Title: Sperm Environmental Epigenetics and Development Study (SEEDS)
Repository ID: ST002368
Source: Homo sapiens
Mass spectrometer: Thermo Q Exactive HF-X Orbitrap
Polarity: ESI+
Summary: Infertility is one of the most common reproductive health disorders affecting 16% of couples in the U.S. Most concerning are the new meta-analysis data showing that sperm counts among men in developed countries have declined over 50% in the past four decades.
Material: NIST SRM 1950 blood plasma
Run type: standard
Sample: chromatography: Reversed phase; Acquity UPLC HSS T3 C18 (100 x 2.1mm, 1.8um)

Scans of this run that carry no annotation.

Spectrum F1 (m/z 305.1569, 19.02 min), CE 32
1. 51.9403 11
2. 67.9350 20
3. 84.9378 6
4. 201.8655 21
5. 202.8734 50
6. 203.8800 17
7. 216.8898 8
8. 217.8573 5
9. 218.8684 58
10. 219.8753 20
11. 220.8839 79
12. 221.8848 7
13. 230.8657 5
14. 232.8838 4
15. 234.8997 12
16. 242.9055 11
17. 290.9624 21
18. 305.1578 100

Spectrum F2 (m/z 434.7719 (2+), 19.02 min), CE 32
1. 86.0964 50
2. 125.0002 18
3. 155.9621 5
4. 163.0155 21
5. 174.9895 7
6. 184.0734 48
7. 189.0051 11
8. 190.0038 6
9. 211.0264 7
10. 214.0401 7
11. 361.1807 21
12. 362.1844 19
13. 363.1840 8
14. 364.1806 22
15. 447.2868 9
16. 506.3604 100
17. 507.3624 25
18. 528.3438 12

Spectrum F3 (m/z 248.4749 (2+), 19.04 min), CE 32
1. 96.9377 17
2. 146.9741 38
3. 147.9902 33
4. 159.0648 39
5. 186.0075 21
6. 188.0226 65
7. 189.0082 16
8. 217.0141 22
9. 220.0428 18
10. 220.4431 45
11. 227.4518 100
12. 227.9544 21
13. 229.4510 29
14. 233.1534 20
15. 234.0300 32
16. 236.4562 41
17. 236.9568 16
18. 289.9183 27

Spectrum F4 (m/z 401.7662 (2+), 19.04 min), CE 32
1. 71.0858 11
2. 86.0966 57
3. 104.1069 16
4. 124.9999 15
5. 170.9956 11
6. 173.0105 12
7. 174.9902 17
8. 184.0733 41
9. 185.0115 15
10. 189.0034 21
11. 203.0210 12
12. 283.2634 13
13. 312.2990 11
14. 331.1791 14
15. 340.1809 13
16. 464.3486 61
17. 490.3688 100
18. 491.3730 25

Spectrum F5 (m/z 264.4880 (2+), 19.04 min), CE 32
1. 74.9376 7
2. 96.9377 9
3. 128.9641 8
4. 146.9745 22
5. 218.4470 7
6. 220.4440 26
7. 220.9445 7
8. 226.9554 6
9. 227.4518 100
10. 227.9520 32
11. 229.4493 12
12. 234.4592 47
13. 234.9603 21
14. 236.4567 44
15. 236.9561 13
16. 243.4654 18
17. 271.9081 6
18. 289.9181 15

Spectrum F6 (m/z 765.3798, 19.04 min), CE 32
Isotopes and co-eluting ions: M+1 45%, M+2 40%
1. 86.0964 10
2. 184.0739 7
3. 319.9989 6
4. 420.0998 27
5. 496.1221 5
6. 506.3651 10
7. 528.3444 11
8. 536.1644 7
9. 552.1942 37
10. 592.2249 32
11. 607.2515 5
12. 608.2558 26
13. 632.2523 5
14. 648.2888 25
15. 663.3177 8
16. 664.3196 100
17. 696.3130 6
18. 765.3776 18

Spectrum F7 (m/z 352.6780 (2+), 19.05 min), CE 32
1. 57.0701 8
2. 191.1433 12
3. 203.8740 12
4. 219.8646 7
5. 221.8837 8
6. 230.0604 6
7. 262.0495 14
8. 271.1082 7
9. 278.0812 16
10. 305.9459 16
11. 306.9423 7
12. 323.9548 20
13. 324.6472 16
14. 324.9554 9
15. 344.6626 8
16. 352.6788 100
17. 403.2034 15
18. 459.2670 19

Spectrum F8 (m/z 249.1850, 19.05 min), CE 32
1. 72.9370 2
2. 96.9380 2
3. 115.0758 2
4. 116.9841 2
5. 131.0013 1
6. 132.9583 2
7. 146.9752 4
8. 147.9904 4
9. 189.0085 3
10. 203.8828 2
11. 205.0060 2
12. 217.0141 2
13. 220.9444 1
14. 227.9528 3
15. 233.1537 9
16. 235.0227 2
17. 236.9586 1
18. 249.1863 100

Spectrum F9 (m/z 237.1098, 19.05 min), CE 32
1. 71.0492 19
2. 73.0467 12
3. 93.9359 10
4. 94.9435 12
5. 106.9437 47
6. 108.9594 100
7. 120.9583 9
8. 122.9744 10
9. 126.9692 12
10. 148.9719 10
11. 150.9903 15
12. 177.0038 9
13. 191.0192 15
14. 205.0037 10
15. 207.0702 12
16. 209.0345 13
17. 222.9546 18
18. 223.0639 49

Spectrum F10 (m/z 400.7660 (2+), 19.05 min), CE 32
1. 57.0701 22
2. 83.0852 16
3. 86.0965 58
4. 104.1063 19
5. 184.0737 49
6. 309.1518 19
7. 311.1676 18
8. 311.2939 100
9. 312.2936 17
10. 328.1849 15
11. 329.1776 44
12. 336.1840 20
13. 337.1903 50
14. 355.1951 20
15. 464.3482 73
16. 465.3543 20
17. 490.3664 92
18. 491.3665 17

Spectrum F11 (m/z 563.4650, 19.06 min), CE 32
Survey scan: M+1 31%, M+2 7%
1. 57.0701 1
2. 69.0704 1
3. 71.0859 1
4. 83.0855 1
5. 95.0861 1
6. 97.1011 1
7. 140.8541 1
8. 285.2444 1
9. 307.2238 1
10. 313.2773 1
11. 563.4654 100

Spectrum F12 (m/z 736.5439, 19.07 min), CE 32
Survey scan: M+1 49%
1. 74.0965 100
2. 184.0738 3

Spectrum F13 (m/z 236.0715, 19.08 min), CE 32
1. 51.9404 17
2. 83.9301 16
3. 105.0337 12
4. 106.9436 11
5. 106.9637 17
6. 107.9616 100
7. 108.9591 21
8. 125.9717 37
9. 127.9674 12
10. 130.9433 13
11. 174.0064 83
12. 175.9981 24
13. 176.0227 45
14. 189.9557 13
15. 207.9660 16
16. 208.0502 18
17. 221.9558 16
18. 222.0244 14

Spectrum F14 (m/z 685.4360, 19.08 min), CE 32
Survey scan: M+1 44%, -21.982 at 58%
1. 670.4171 1
2. 685.4356 100

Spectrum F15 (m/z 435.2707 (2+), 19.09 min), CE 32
1. 86.0964 50
2. 124.9998 14
3. 163.0156 18
4. 170.9958 6
5. 171.9930 6
6. 174.9907 6
7. 181.0259 6
8. 184.0737 49
9. 189.0038 9
10. 190.0036 9
11. 211.0263 7
12. 214.0417 8
13. 363.1812 8
14. 364.1803 24
15. 447.2870 10
16. 506.3611 100
17. 507.3647 25
18. 528.3430 13

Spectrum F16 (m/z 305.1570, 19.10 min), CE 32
1. 51.9403 11
2. 67.9351 19
3. 84.9378 5
4. 201.8656 20
5. 202.8734 50
6. 203.8800 16
7. 216.8897 8
8. 217.8587 5
9. 218.8682 60
10. 219.8751 22
11. 220.8840 77
12. 221.8843 7
13. 230.8662 6
14. 232.8825 4
15. 234.8995 12
16. 242.9054 10
17. 290.9622 20
18. 305.1577 100

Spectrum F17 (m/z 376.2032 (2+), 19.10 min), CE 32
1. 65.5902 17
2. 90.9770 46
3. 126.5529 15
4. 158.9639 19
5. 266.9823 28
6. 278.9388 18
7. 296.9497 23
8. 298.9456 22
9. 316.9608 29
10. 339.4033 46
11. 348.4135 92
12. 348.9110 29
13. 352.6781 100
14. 353.1806 33

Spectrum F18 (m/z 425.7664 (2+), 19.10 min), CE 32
1. 67.0540 4
2. 86.0964 21
3. 104.1071 6
4. 125.0008 7
5. 184.0735 100
6. 185.0771 8
7. 259.0020 6
8. 281.1379 5
9. 294.1553 8
10. 295.1574 6
11. 345.2111 11
12. 365.1936 9
13. 400.2763 38
14. 400.7779 11
15. 409.2814 9
16. 416.2859 4
17. 490.3649 17
18. 506.3663 8

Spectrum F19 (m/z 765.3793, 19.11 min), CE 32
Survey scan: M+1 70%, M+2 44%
1. 86.0964 12
2. 87.0997 3
3. 125.0002 9
4. 184.0735 100
5. 185.0770 27
6. 186.0780 13
7. 319.9943 2
8. 420.1001 8
9. 496.1271 2
10. 552.1935 12
11. 592.2277 10
12. 608.2561 8
13. 632.2573 2
14. 648.2878 8
15. 664.3206 30
16. 696.3104 3

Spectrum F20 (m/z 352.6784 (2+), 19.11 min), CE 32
1. 191.1434 10
2. 202.8724 19
3. 203.8726 38
4. 204.8730 12
5. 218.8687 11
6. 219.8646 24
7. 220.8805 16
8. 221.8829 30
9. 262.0503 11
10. 278.0793 19
11. 291.9515 13
12. 305.9453 57
13. 306.9403 25
14. 323.9553 68
15. 324.6469 14
16. 324.9548 26
17. 352.6781 100
18. 459.2657 20

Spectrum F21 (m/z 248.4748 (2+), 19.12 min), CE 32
1. 96.9382 21
2. 115.0758 17
3. 128.9644 14
4. 146.9750 34
5. 147.9917 28
6. 159.0660 52
7. 188.0215 54
8. 220.0412 16
9. 220.4443 46
10. 227.4520 100
11. 227.9509 40
12. 229.4528 23
13. 229.9515 14
14. 233.1559 17
15. 234.0312 27
16. 236.4573 35
17. 236.9588 20
18. 289.9229 25

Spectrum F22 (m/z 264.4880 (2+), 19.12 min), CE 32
1. 96.9377 7
2. 128.9643 8
3. 146.9744 17
4. 209.8766 6
5. 218.4457 8
6. 220.4442 23
7. 220.9457 7
8. 227.4516 100
9. 227.9519 33
10. 229.4483 11
11. 234.4591 47
12. 234.9601 14
13. 236.4569 40
14. 236.9568 16
15. 241.8603 5
16. 243.4641 17
17. 243.9648 7
18. 289.9179 14

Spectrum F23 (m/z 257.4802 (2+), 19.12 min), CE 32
1. 125.0266 41
2. 140.0683 11
3. 166.9455 19
4. 180.9611 66
5. 182.9398 12
6. 194.9757 34
7. 196.9565 75
8. 199.8755 13
9. 202.8852 35
10. 203.8825 12
11. 210.9720 100
12. 214.9670 12
13. 217.8831 26
14. 218.8837 27
15. 219.8801 17
16. 224.9863 29
17. 227.4530 19
18. 242.9958 13

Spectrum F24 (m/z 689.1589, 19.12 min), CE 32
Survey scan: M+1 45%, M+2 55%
1. 63.0963 2
2. 73.0471 5
3. 91.0574 2
4. 167.0585 2
5. 184.0737 2
6. 361.0236 3
7. 362.0206 3
8. 363.0272 3
9. 689.1551 100

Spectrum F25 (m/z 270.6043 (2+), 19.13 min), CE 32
1. 108.9593 21
2. 110.9572 48
3. 140.9849 20
4. 198.8810 47
5. 199.8889 47
6. 200.8966 100
7. 201.8947 37
8. 213.9058 24
9. 214.9144 79
10. 216.8898 55
11. 217.8925 30
12. 218.8896 62
13. 223.9556 23
14. 224.9481 57
15. 228.9391 50
16. 238.9665 21
17. 241.9641 20
18. 242.9601 47

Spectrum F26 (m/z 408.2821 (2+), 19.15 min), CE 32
1. 71.0853 11
2. 81.0699 11
3. 86.0961 30
4. 95.0854 14
5. 104.1071 20
6. 124.9995 13
7. 184.0739 100
8. 256.0025 16
9. 279.1382 16
10. 337.1776 10
11. 391.8071 24
12. 392.3021 18
13. 398.7766 60
14. 399.2807 28
15. 399.7762 24
16. 401.3187 10
17. 478.3268 31
18. 506.3510 13

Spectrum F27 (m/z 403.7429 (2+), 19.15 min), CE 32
1. 69.0699 9
2. 81.0697 10
3. 89.7997 8
4. 95.0851 12
5. 184.0750 8
6. 185.0798 10
7. 260.1647 8
8. 269.6032 19
9. 339.1998 14
10. 342.8921 18
11. 357.2131 18
12. 358.1719 33
13. 359.1691 68
14. 360.8971 15
15. 494.1575 25
16. 495.1572 100
17. 496.1577 18
18. 731.2139 8

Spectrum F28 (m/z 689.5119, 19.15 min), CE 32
1. 73.0466 1
2. 81.0707 1
3. 203.9386 1
4. 302.8083 1
5. 337.2765 2
6. 353.2465 3
7. 409.2753 1
8. 490.3228 1
9. 602.6318 1
10. 689.5096 100

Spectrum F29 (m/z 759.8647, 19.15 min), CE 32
1. 86.0964 10
2. 124.9999 7
3. 184.0734 100

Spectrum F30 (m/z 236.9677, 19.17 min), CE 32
1. 71.0493 24
2. 73.0473 9
3. 76.9332 12
4. 93.9360 10
5. 94.9440 9
6. 106.9436 48
7. 108.9594 100
8. 120.9597 10
9. 122.9748 11
10. 126.9697 11
11. 148.9716 9
12. 150.9912 12
13. 191.0193 16
14. 205.0047 9
15. 207.0672 9
16. 209.0329 12
17. 222.9543 18
18. 223.0634 44

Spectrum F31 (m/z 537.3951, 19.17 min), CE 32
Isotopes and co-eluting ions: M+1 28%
1. 59.7065 3
2. 59.7141 1
3. 268.9824 1
4. 369.2117 1
5. 537.3956 100

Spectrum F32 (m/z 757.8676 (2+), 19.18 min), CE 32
1. 125.0007 4
2. 146.9819 5
3. 184.0735 100
4. 405.8767 3
5. 435.9195 2
6. 439.9167 6
7. 453.9313 2
8. 584.9016 4
9. 594.9012 4
10. 596.8912 5
11. 598.8893 18
12. 599.8870 4
13. 612.9020 5
14. 698.5084 3
15. 757.8695 11
16. 771.8721 2
17. 916.8474 5
18. 917.8216 2

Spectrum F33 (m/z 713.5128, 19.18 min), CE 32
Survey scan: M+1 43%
1. 56.1200 3
2. 74.2392 3
3. 79.2750 3
4. 281.1824 4
5. 308.1059 4
6. 713.5153 100

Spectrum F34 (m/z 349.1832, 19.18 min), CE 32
1. 139.0161 2
2. 155.8355 1
3. 199.8730 1
4. 200.8795 7
5. 201.8854 1
6. 214.8973 1
7. 216.8720 5
8. 217.8861 1
9. 218.8915 5
10. 272.9820 6
11. 302.9480 8
12. 320.9593 10
13. 338.9786 1
14. 349.1833 100

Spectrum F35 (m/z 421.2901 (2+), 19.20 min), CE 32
1. 81.0698 3
2. 86.0966 18
3. 95.0856 3
4. 104.1068 3
5. 124.9996 5
6. 181.0528 3
7. 184.0735 100
8. 185.0777 3
9. 236.2374 17
10. 256.0009 7
11. 259.0022 7
12. 264.2690 11
13. 335.1673 3
14. 411.7854 24
15. 412.2888 10
16. 412.7838 29
17. 506.3568 4
18. 640.4900 3

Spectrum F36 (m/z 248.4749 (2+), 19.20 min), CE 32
1. 96.9372 15
2. 99.0436 14
3. 146.9741 33
4. 147.9899 24
5. 159.0650 44
6. 186.0058 14
7. 188.0220 55
8. 189.0068 11
9. 203.8801 12
10. 220.4452 40
11. 227.4515 100
12. 227.9531 31
13. 229.4495 24
14. 233.1512 14
15. 234.0287 25
16. 236.4591 33
17. 236.9567 10
18. 289.9189 26

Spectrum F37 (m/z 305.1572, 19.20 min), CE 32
1. 51.9403 11
2. 67.9350 18
3. 84.9378 5
4. 201.8656 21
5. 202.8733 48
6. 203.8800 16
7. 216.8895 8
8. 217.8556 5
9. 218.8684 57
10. 219.8748 21
11. 220.8840 77
12. 221.8849 8
13. 230.8666 6
14. 234.8994 12
15. 242.9051 11
16. 276.8525 6
17. 290.9635 22
18. 305.1580 100

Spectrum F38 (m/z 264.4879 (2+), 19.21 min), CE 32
1. 74.9377 6
2. 96.9377 9
3. 128.9635 7
4. 146.9747 18
5. 218.4470 7
6. 220.4440 23
7. 220.9439 6
8. 227.4517 100
9. 227.9513 30
10. 229.4501 10
11. 234.4595 45
12. 234.9597 16
13. 236.4566 42
14. 236.9562 12
15. 241.8604 6
16. 243.4649 18
17. 243.9657 6
18. 289.9178 14

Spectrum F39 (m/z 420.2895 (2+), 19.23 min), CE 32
1. 69.0700 3
2. 79.0543 3
3. 81.0698 4
4. 86.0965 12
5. 93.0699 4
6. 95.0853 3
7. 104.1075 5
8. 184.0738 34
9. 236.2374 25
10. 237.9920 5
11. 255.0069 8
12. 256.0034 38
13. 264.2697 4
14. 404.3159 3
15. 410.7886 21
16. 411.2849 100
17. 411.7860 37
18. 420.2914 21

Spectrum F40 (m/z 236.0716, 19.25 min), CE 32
1. 51.9403 23
2. 83.9299 14
3. 105.0336 12
4. 106.9436 14
5. 106.9634 18
6. 107.9616 100
7. 108.9592 23
8. 119.9514 10
9. 125.9716 31
10. 127.9681 12
11. 130.9431 11
12. 174.0063 88
13. 175.9979 20
14. 176.0226 39
15. 193.9993 13
16. 207.9675 13
17. 208.0498 15
18. 221.9554 11

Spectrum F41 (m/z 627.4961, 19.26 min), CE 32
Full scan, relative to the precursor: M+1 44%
1. 184.0029 2
2. 281.0447 3
3. 313.2736 3
4. 627.5002 100

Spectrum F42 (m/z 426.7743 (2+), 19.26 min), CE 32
1. 71.0856 13
2. 85.1015 9
3. 86.0964 39
4. 104.1069 16
5. 125.0003 12
6. 140.9844 6
7. 157.0170 5
8. 177.0216 5
9. 184.0735 100
10. 189.0078 4
11. 211.0255 5
12. 223.0267 5
13. 359.1696 10
14. 360.1690 11
15. 361.1696 5
16. 362.1652 9
17. 492.3814 73
18. 493.3829 18

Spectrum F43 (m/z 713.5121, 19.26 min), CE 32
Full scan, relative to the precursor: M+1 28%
1. 409.2750 2
2. 472.7434 2
3. 549.2108 2
4. 713.5117 100

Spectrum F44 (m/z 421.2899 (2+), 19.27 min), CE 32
1. 86.0965 16
2. 104.1071 3
3. 125.0001 6
4. 181.0520 3
5. 184.0737 100
6. 185.0780 4
7. 236.2378 14
8. 256.0019 7
9. 259.0015 6
10. 264.2679 8
11. 335.1707 4
12. 336.1847 3
13. 337.1842 6
14. 411.7859 25
15. 412.2871 13
16. 412.7846 34
17. 506.3575 8
18. 640.4956 3

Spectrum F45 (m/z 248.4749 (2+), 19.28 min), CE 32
1. 96.9377 17
2. 115.0750 13
3. 146.9750 36
4. 147.9903 26
5. 159.0653 40
6. 186.0070 19
7. 188.0234 52
8. 189.0062 24
9. 217.0071 15
10. 220.4441 41
11. 220.9443 15
12. 227.4520 100
13. 227.9494 30
14. 229.4483 21
15. 234.0285 29
16. 234.4581 12
17. 236.4579 39
18. 289.9164 23

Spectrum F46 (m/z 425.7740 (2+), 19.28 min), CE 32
1. 71.0857 17
2. 85.1009 10
3. 86.0963 49
4. 104.1067 22
5. 124.9992 10
6. 156.5190 7
7. 184.0735 34
8. 252.9560 6
9. 282.6584 10
10. 312.0262 8
11. 327.2150 10
12. 358.1700 36
13. 359.1673 90
14. 360.1732 15
15. 365.1942 20
16. 492.3815 100
17. 493.3867 19
18. 542.2238 8

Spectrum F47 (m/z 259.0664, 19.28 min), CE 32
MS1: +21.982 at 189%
1. 51.9404 4
2. 67.9353 7
3. 84.9376 3
4. 167.0193 11
5. 183.0158 6
6. 185.0296 32
7. 197.0298 14
8. 201.0237 8
9. 201.8658 10
10. 203.8823 5
11. 212.9730 3
12. 213.0233 5
13. 215.0405 93
14. 218.8696 23
15. 219.8763 17
16. 220.8823 8
17. 227.0518 10
18. 245.0508 100

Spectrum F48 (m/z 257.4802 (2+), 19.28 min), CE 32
1. 125.0266 35
2. 166.9458 12
3. 180.9613 69
4. 182.9396 10
5. 194.9772 38
6. 196.9562 70
7. 199.8785 10
8. 200.8982 10
9. 202.8859 36
10. 203.8817 11
11. 210.9725 100
12. 214.9655 10
13. 217.8868 24
14. 218.8816 33
15. 219.8808 13
16. 224.9856 27
17. 227.4527 17
18. 242.9986 14

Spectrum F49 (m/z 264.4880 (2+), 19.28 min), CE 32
1. 74.9374 5
2. 96.9374 10
3. 128.9638 8
4. 146.9746 18
5. 209.8781 5
6. 210.8814 5
7. 218.4471 8
8. 220.4441 23
9. 220.9442 7
10. 227.4517 100
11. 227.9516 34
12. 229.4487 10
13. 234.4594 42
14. 234.9604 13
15. 236.4570 39
16. 236.9560 15
17. 243.4650 17
18. 289.9181 15

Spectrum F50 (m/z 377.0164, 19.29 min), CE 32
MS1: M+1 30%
1. 202.8723 21
2. 218.8675 9
3. 260.9312 10
4. 278.9425 16
5. 290.9612 10
6. 296.9534 31
7. 314.9601 16
8. 316.9572 12
9. 321.3745 12
10. 328.4004 23
11. 331.4067 9
12. 340.4037 30
13. 348.4131 33
14. 348.9115 16
15. 349.4073 100
16. 349.9069 9
17. 356.4133 11
18. 358.4113 17

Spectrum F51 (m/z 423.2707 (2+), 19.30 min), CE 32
1. 86.0964 52
2. 125.0000 17
3. 163.0157 16
4. 184.0735 99
5. 185.0759 12
6. 186.0105 6
7. 189.0060 7
8. 190.0032 8
9. 259.0009 6
10. 338.1739 8
11. 339.1815 7
12. 340.1808 55
13. 341.1859 10
14. 413.7867 33
15. 447.2878 9
16. 504.3478 13
17. 506.3612 100
18. 507.3655 25

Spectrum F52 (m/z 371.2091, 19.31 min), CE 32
1. 131.0005 15
2. 170.9956 27
3. 174.9901 30
4. 185.0112 38
5. 189.0061 52
6. 199.0271 24
7. 202.8739 63
8. 203.0218 29
9. 218.8678 37
10. 220.8843 36
11. 304.9416 80
12. 310.9321 52
13. 311.2940 54
14. 312.2982 26
15. 322.9519 100
16. 324.9464 16
17. 337.1659 20
18. 339.1846 54

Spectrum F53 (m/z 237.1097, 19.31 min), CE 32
1. 71.0492 22
2. 73.0472 9
3. 76.9331 13
4. 94.9437 13
5. 106.9437 49
6. 108.9593 100
7. 120.9594 10
8. 122.9746 11
9. 126.9692 11
10. 148.9726 11
11. 150.9903 13
12. 161.0103 9
13. 191.0196 19
14. 205.0020 9
15. 207.0677 10
16. 209.0332 14
17. 222.9534 18
18. 223.0636 46

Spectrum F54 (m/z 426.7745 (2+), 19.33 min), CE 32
1. 71.0859 11
2. 85.1011 8
3. 86.0965 37
4. 104.1075 14
5. 125.0007 11
6. 140.9850 8
7. 184.0735 100
8. 185.0113 5
9. 211.0293 5
10. 359.1631 8
11. 360.1611 7
12. 362.1664 9
13. 366.1962 5
14. 395.2991 5
15. 410.7877 6
16. 411.2831 35
17. 492.3813 68
18. 493.3803 10

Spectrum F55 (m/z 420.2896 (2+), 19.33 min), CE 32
1. 81.0696 3
2. 86.0964 10
3. 95.0854 3
4. 104.1072 5
5. 184.0734 32
6. 196.9298 3
7. 237.9926 4
8. 250.1198 5
9. 250.6147 7
10. 255.0061 7
11. 256.0032 28
12. 262.2525 15
13. 404.3141 5
14. 410.7870 24
15. 411.2849 100
16. 411.7866 38
17. 420.2912 10
18. 506.3599 3

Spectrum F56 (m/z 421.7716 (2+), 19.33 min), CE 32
1. 86.0965 20
2. 124.9999 6
3. 163.0144 3
4. 184.0735 100
5. 185.0771 4
6. 251.1250 6
7. 259.0013 7
8. 260.2366 4
9. 262.2533 5
10. 318.1747 5
11. 335.1641 4
12. 336.1846 6
13. 337.1825 12
14. 412.2829 8
15. 412.7841 31
16. 413.2852 17
17. 506.3594 16
18. 507.3637 4

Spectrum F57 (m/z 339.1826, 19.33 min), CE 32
1. 130.9999 24
2. 143.0001 19
3. 170.9959 33
4. 174.9900 41
5. 185.0113 53
6. 189.0058 76
7. 199.0280 29
8. 202.8734 99
9. 203.0215 39
10. 203.8785 16
11. 218.8683 60
12. 220.8844 88
13. 292.9134 20
14. 304.9416 69
15. 310.9308 100
16. 322.9525 94
17. 328.9422 40
18. 337.1678 18

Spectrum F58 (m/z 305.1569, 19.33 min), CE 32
1. 51.9404 13
2. 67.9350 22
3. 84.9376 7
4. 201.8657 24
5. 202.8734 53
6. 203.8798 18
7. 216.8901 8
8. 217.8569 6
9. 218.8682 63
10. 219.8750 23
11. 220.8839 86
12. 221.8836 8
13. 230.8662 7
14. 232.8833 5
15. 234.9003 12
16. 242.9052 10
17. 290.9633 22
18. 305.1579 100

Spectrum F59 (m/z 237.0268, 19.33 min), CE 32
1. 71.0493 21
2. 73.0469 10
3. 76.9329 12
4. 106.9438 50
5. 108.9594 100
6. 122.9738 9
7. 126.9702 10
8. 148.9728 11
9. 150.9897 13
10. 160.9767 9
11. 161.0096 9
12. 177.0056 9
13. 189.0047 9
14. 191.0195 18
15. 207.0670 10
16. 209.0340 13
17. 222.9546 18
18. 223.0635 45

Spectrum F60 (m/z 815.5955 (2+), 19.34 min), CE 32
1. 125.0000 11
2. 163.0158 5
3. 184.0735 100
4. 185.0766 6
5. 258.0036 4
6. 504.3446 46
7. 505.3470 9
8. 506.3607 24
9. 605.3575 16
10. 605.5557 8
11. 606.3589 18
12. 607.3581 10
13. 788.6204 10
14. 789.6211 5
15. 815.5913 15
16. 841.5716 6
17. 842.5649 8
18. 843.5657 5
